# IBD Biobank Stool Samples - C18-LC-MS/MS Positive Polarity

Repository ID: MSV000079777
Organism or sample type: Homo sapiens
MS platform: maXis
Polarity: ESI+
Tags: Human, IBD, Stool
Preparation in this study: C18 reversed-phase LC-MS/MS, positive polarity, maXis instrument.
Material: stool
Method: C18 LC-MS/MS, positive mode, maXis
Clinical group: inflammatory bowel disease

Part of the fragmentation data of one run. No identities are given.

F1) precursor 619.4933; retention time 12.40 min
337.2354: 240
339.2509: 1000
340.2553: 235
393.9722: 225
475.9944: 228
477.9922: 365
540.0099: 693
558.0187: 250
617.4794: 724
619.4938: 875

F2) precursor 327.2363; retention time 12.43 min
111.1206: 80
135.1178: 107
210.8871: 96
214.8877: 77
215.9029: 107
220.8736: 151
241.2762: 76
261.8968: 104
325.2208: 84
327.2351: 1000

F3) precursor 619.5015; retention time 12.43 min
337.2418: 193
339.2581: 1000
393.9771: 295
413.9870: 233
476.0002: 181
477.9973: 327
540.0167: 615
558.0262: 203
617.4857: 591
619.5023: 879

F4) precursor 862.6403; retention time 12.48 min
252.2737: 87
264.2732: 1000
265.2773: 152
282.2845: 141
502.5051: 108
503.5107: 87
520.5187: 540
521.5204: 141
522.5283: 69
844.6273: 65

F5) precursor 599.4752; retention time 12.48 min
139.1181: 126
166.0941: 117
185.1230: 112
302.2300: 179
319.2267: 169
321.2491: 260
322.2514: 127
327.2386: 123
597.4598: 504
599.4769: 1000

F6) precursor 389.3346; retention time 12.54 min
119.0724: 138
121.0269: 125
124.0492: 116
149.0218: 1000
150.0259: 216
161.1326: 119
318.1628: 136
327.3365: 110
367.1877: 181
389.3338: 147

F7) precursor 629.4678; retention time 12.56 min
111.1172: 163
204.0763: 130
235.0237: 136
277.0220: 136
333.1956: 174
371.1595: 128
419.2312: 132
539.6484: 130
627.4512: 318
629.4702: 1000

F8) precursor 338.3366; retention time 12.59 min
131.0820: 129
137.1310: 128
147.0792: 98
149.0941: 94
177.1595: 97
181.1583: 102
226.2511: 177
291.1823: 98
296.1521: 98
338.3363: 1000

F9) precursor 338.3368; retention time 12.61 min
111.0769: 129
142.1241: 72
147.0765: 68
150.9857: 86
157.0190: 67
175.1068: 70
246.7605: 87
284.2953: 86
285.2982: 73
338.3361: 1000

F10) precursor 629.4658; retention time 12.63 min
190.9064: 87
212.0660: 82
225.0384: 110
237.1912: 105
339.7717: 78
349.2291: 88
351.2511: 105
416.9087: 76
627.4498: 106
629.4656: 1000

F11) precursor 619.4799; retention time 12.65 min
331.9495: 186
339.2446: 542
393.9669: 402
415.9624: 182
455.9804: 341
475.9796: 247
477.9797: 328
539.9948: 1000
558.0053: 522
619.4788: 575

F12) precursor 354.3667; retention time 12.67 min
93.0894: 53
102.0874: 80
158.1519: 90
199.9560: 58
229.1597: 55
230.1363: 89
280.1822: 52
284.2908: 398
285.2931: 216
354.3673: 1000

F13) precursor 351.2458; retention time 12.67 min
102.0964: 161
116.1036: 322
153.0170: 158
158.1566: 163
169.0470: 161
248.1579: 173
284.2892: 1000
308.8345: 166
326.0877: 166
349.1729: 207

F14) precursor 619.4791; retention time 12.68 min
339.2451: 336
373.9625: 162
393.9662: 283
455.9823: 278
475.9877: 325
477.9800: 521
539.9976: 1000
541.0016: 213
558.0085: 376
619.4823: 699

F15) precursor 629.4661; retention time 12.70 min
133.1082: 119
263.0613: 104
301.1374: 193
351.2478: 98
431.4166: 109
523.4512: 100
582.3016: 98
627.3905: 97
627.4457: 225
629.4660: 1000

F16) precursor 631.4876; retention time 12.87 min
197.0123: 124
319.2362: 148
339.2472: 131
349.2359: 174
351.2437: 264
353.2666: 200
615.4891: 153
628.4557: 138
629.4723: 486
631.4845: 1000

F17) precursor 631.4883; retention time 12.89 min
190.9059: 94
199.0265: 105
223.2079: 105
269.0559: 92
328.2334: 121
349.2375: 131
351.2491: 97
420.7415: 111
629.4719: 171
631.4860: 1000

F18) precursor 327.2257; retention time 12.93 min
137.0916: 112
192.8706: 116
194.8703: 97
215.8842: 470
230.8667: 95
235.8934: 100
243.8780: 84
256.2601: 162
325.2139: 88
327.2267: 1000

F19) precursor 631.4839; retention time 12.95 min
203.0170: 119
210.1202: 119
253.0698: 139
335.1433: 157
339.2413: 141
349.2300: 153
351.2516: 141
353.2669: 263
629.4600: 341
631.4833: 1000

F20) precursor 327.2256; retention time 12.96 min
124.0845: 78
186.2151: 70
192.8723: 92
215.8856: 112
217.8867: 80
233.8978: 146
243.8837: 97
245.8763: 72
325.2073: 118
327.2260: 1000

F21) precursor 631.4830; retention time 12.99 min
158.9608: 165
335.1535: 122
337.2333: 131
351.2466: 220
353.2631: 104
365.1841: 83
571.2166: 100
629.4633: 303
629.5280: 99
631.4836: 1000

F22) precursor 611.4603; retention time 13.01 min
219.1428: 167
247.1291: 303
275.1607: 248
327.2231: 222
330.2092: 160
335.1195: 203
425.1352: 171
609.3516: 256
609.4323: 201
611.4573: 1000

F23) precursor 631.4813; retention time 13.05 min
133.0970: 122
183.0845: 135
256.0680: 132
335.1440: 163
337.2345: 199
339.2856: 126
351.2449: 177
352.2532: 215
629.4655: 135
631.4825: 1000

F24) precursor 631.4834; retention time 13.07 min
142.9335: 100
174.9966: 103
215.0088: 136
337.2366: 142
351.2432: 168
352.2521: 128
353.2458: 127
629.4183: 100
629.4628: 131
631.4822: 1000

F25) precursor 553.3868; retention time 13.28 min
142.9378: 268
215.0153: 481
216.0159: 149
263.1956: 222
281.1246: 156
313.1793: 1000
327.1402: 645
439.2647: 497
550.6171: 195
553.3875: 336

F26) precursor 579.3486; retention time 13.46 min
98.9827: 158
147.0928: 153
161.0089: 194
262.2573: 156
405.2349: 199
501.3349: 153
508.2706: 156
522.4667: 173
577.3788: 232
579.3484: 1000

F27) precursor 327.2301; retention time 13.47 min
115.9617: 138
192.8728: 147
210.8838: 164
215.8874: 145
230.8743: 173
233.9026: 145
235.8951: 165
243.8830: 145
325.2128: 198
327.2304: 1000

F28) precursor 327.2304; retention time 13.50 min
210.8814: 142
222.8689: 165
230.8653: 187
232.8638: 129
233.9013: 160
235.8939: 133
243.8883: 178
263.8914: 152
325.2150: 127
327.2299: 1000

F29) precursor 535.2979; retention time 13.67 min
291.7979: 303
316.7823: 447
318.7703: 465
336.7859: 293
354.7913: 252
363.7722: 414
408.7663: 437
424.7852: 250
451.7671: 283
535.2984: 1000

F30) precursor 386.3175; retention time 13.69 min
112.0413: 111
133.0901: 101
189.1489: 99
191.1195: 104
284.8024: 109
292.0465: 113
304.2886: 99
341.1156: 111
343.2519: 99
386.3190: 1000

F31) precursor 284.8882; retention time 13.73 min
115.9554: 534
117.9494: 523
192.8567: 1000
210.8677: 580
212.8607: 453
215.8730: 438
220.8536: 490
228.8744: 655
233.8838: 350
238.8636: 547

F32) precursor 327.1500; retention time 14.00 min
215.8382: 216
222.8095: 146
233.8420: 186
235.8400: 103
238.8204: 101
243.8232: 150
245.8203: 131
261.8331: 152
325.1300: 97
327.1499: 1000

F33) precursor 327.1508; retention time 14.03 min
192.8260: 181
215.8361: 204
216.8357: 151
217.8316: 272
222.8067: 125
233.8417: 276
235.8369: 175
261.8318: 173
325.1426: 400
327.1495: 1000

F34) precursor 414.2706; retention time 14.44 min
146.0752: 102
160.9217: 98
204.0112: 145
243.2227: 100
297.0003: 102
299.1335: 110
318.2118: 122
344.1419: 119
365.1805: 105
414.2707: 1000

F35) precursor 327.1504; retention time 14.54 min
115.9343: 178
215.8363: 265
228.8374: 209
233.8442: 193
238.8280: 135
243.8274: 146
251.8467: 138
263.8208: 133
325.1339: 289
327.1496: 1000

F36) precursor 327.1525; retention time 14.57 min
115.9375: 192
192.8256: 207
215.8373: 248
230.8088: 173
233.8442: 368
240.8135: 159
243.8312: 239
261.8332: 206
325.1340: 180
327.1522: 1000

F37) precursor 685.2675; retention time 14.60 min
116.0257: 65
316.1168: 61
344.1405: 63
415.1023: 71
457.0633: 67
497.2611: 75
522.9080: 65
594.0292: 69
623.8710: 62
685.2685: 1000

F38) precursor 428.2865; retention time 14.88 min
158.9302: 116
164.9442: 105
172.9992: 108
175.0653: 123
187.9482: 101
250.0794: 118
293.1359: 115
294.8593: 108
359.1096: 111
428.2861: 1000

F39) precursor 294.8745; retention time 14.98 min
115.9393: 851
117.9346: 1000
119.9297: 369
126.9392: 223
133.9456: 256
158.9319: 217
167.9242: 250
211.8991: 191
229.9049: 420
247.9140: 187

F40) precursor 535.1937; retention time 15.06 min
125.0681: 109
318.7136: 131
323.7301: 129
356.8760: 114
381.7134: 230
424.7076: 168
449.1852: 119
495.9187: 112
533.1989: 131
535.1968: 1000

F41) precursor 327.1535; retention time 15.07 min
192.8276: 179
215.8387: 279
218.8380: 121
220.8190: 215
228.8371: 120
233.8452: 293
243.8254: 124
261.8346: 156
325.1370: 202
327.1544: 1000

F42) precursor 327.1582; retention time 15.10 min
158.9264: 253
210.8339: 193
215.8456: 227
217.8352: 297
235.8393: 149
238.8280: 142
243.8308: 167
245.8269: 162
325.1442: 236
327.1589: 1000

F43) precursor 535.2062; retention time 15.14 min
121.0793: 145
174.9946: 125
177.0196: 129
334.7419: 155
363.7082: 195
385.3283: 133
426.7029: 155
453.6823: 153
533.2117: 215
535.2054: 1000

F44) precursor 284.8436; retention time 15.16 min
115.9368: 699
192.8277: 1000
202.8199: 506
210.8342: 887
215.8407: 517
220.8168: 581
228.8393: 894
230.8120: 478
233.8461: 504
238.8238: 671

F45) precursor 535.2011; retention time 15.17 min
287.0497: 161
309.7428: 187
318.7210: 161
336.7238: 201
381.7066: 209
393.1855: 158
408.1233: 163
408.6836: 201
426.6959: 242
535.1953: 1000

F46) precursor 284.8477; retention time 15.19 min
115.9386: 549
192.8320: 930
202.8250: 451
210.8366: 1000
212.8317: 371
215.8425: 407
228.8422: 335
230.8391: 343
233.8485: 419
243.8359: 371

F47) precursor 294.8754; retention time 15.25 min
115.9391: 1000
117.9349: 585
119.9276: 293
133.9449: 192
158.9296: 147
177.0518: 129
221.0629: 123
229.9089: 197
231.9060: 164
247.9129: 400

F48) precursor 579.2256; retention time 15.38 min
155.0014: 172
175.9984: 177
214.0481: 174
224.8946: 160
288.0317: 172
343.1429: 231
373.1513: 189
377.0798: 200
445.0881: 177
579.2225: 1000

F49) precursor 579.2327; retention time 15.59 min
132.9599: 133
139.0065: 127
177.1267: 125
247.9782: 125
294.0487: 118
329.1870: 127
341.2828: 116
343.9906: 116
373.2141: 123
579.2351: 1000

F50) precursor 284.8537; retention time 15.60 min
115.9411: 553
192.8346: 878
202.8286: 372
210.8398: 1000
212.8376: 394
215.8464: 555
220.8271: 481
228.8467: 364
230.8320: 527
233.8531: 476

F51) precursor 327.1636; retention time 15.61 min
115.9429: 170
192.8355: 161
215.8447: 261
217.8361: 280
220.8210: 184
230.8252: 138
238.8340: 152
243.8350: 212
325.1467: 261
327.1635: 1000

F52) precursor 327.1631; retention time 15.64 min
115.9401: 142
217.8393: 148
220.8253: 168
233.8548: 109
235.8475: 228
240.8263: 114
243.8351: 120
263.8419: 99
325.1512: 185
327.1633: 1000

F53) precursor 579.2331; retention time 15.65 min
146.8851: 94
214.0512: 92
234.9725: 94
315.1310: 113
327.1644: 177
357.1173: 96
373.1588: 106
442.8581: 96
533.0183: 119
579.2323: 1000

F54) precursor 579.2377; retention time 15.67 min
170.0261: 103
217.0702: 115
255.0109: 140
317.1017: 107
327.1631: 174
343.1592: 135
346.7473: 192
493.1284: 114
545.5722: 114
579.2355: 1000

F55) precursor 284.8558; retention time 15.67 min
115.9429: 783
192.8349: 606
194.8294: 638
202.8288: 689
210.8444: 850
215.8460: 697
220.8253: 1000
228.8514: 682
233.8528: 616
238.8348: 621

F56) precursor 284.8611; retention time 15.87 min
192.8397: 1000
202.8324: 523
215.8517: 617
217.8464: 549
220.8327: 433
228.8532: 411
230.8330: 418
232.8314: 359
233.8585: 525
253.8588: 395

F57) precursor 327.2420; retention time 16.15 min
158.9695: 308
162.9990: 110
189.1792: 107
220.2778: 127
230.9028: 107
263.2300: 112
283.2101: 128
324.3991: 107
325.2266: 111
327.2395: 1000

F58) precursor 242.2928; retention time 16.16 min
100.1140: 167
100.1370: 105
128.1480: 92
142.1650: 1000
143.1662: 125
154.0755: 94
184.2152: 148
186.2300: 406
187.2348: 130
242.2918: 535

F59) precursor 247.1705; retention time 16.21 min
107.0628: 105
124.0889: 1000
125.0910: 104
148.0892: 343
149.0930: 36
165.1173: 120
166.1182: 24
189.1150: 46
206.1451: 36

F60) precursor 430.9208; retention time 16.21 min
74.0280: 68
90.9749: 77
158.9664: 1000
159.9718: 68
182.8977: 95
189.1750: 65
226.9544: 541
252.0766: 64
252.8820: 80
429.2484: 73

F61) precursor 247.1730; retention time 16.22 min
107.0627: 108
124.0900: 1000
125.0936: 86
148.0905: 352
149.0947: 48
165.1197: 96
189.1184: 31
206.1436: 25

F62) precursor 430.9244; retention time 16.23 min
90.9810: 117
158.9688: 1000
159.9682: 71
182.9016: 169
184.8958: 170
226.9569: 562
233.0767: 74
252.8804: 178
294.0463: 73
385.2746: 74

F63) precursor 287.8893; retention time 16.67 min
156.8681: 254
156.8875: 269
172.8625: 503
174.8989: 237
180.8869: 280
190.8731: 1000
191.8727: 297
200.8699: 325
208.8835: 847
226.8929: 505

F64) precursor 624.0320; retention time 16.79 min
393.9721: 31
413.9755: 27
455.9846: 42
475.9906: 43
477.9873: 63
540.0066: 133
541.0054: 29
558.0165: 49
622.0295: 1000
624.0334: 31

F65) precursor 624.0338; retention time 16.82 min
289.9451: 21
393.9711: 38
413.9763: 21
455.9854: 27
475.9934: 39
477.9888: 58
540.0047: 128
558.0163: 60
622.0299: 1000
624.0355: 27

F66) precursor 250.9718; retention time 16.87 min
97.9912: 113
113.9646: 116
115.9599: 1000
133.9690: 631
134.9798: 130
150.9331: 140
151.9835: 166
174.9068: 120
211.9891: 114
234.9681: 110

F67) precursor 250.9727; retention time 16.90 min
85.8977: 74
97.9886: 103
113.9650: 102
115.9598: 1000
117.9578: 142
133.9690: 187
152.9469: 72
185.9286: 102
189.9546: 82
242.0748: 73
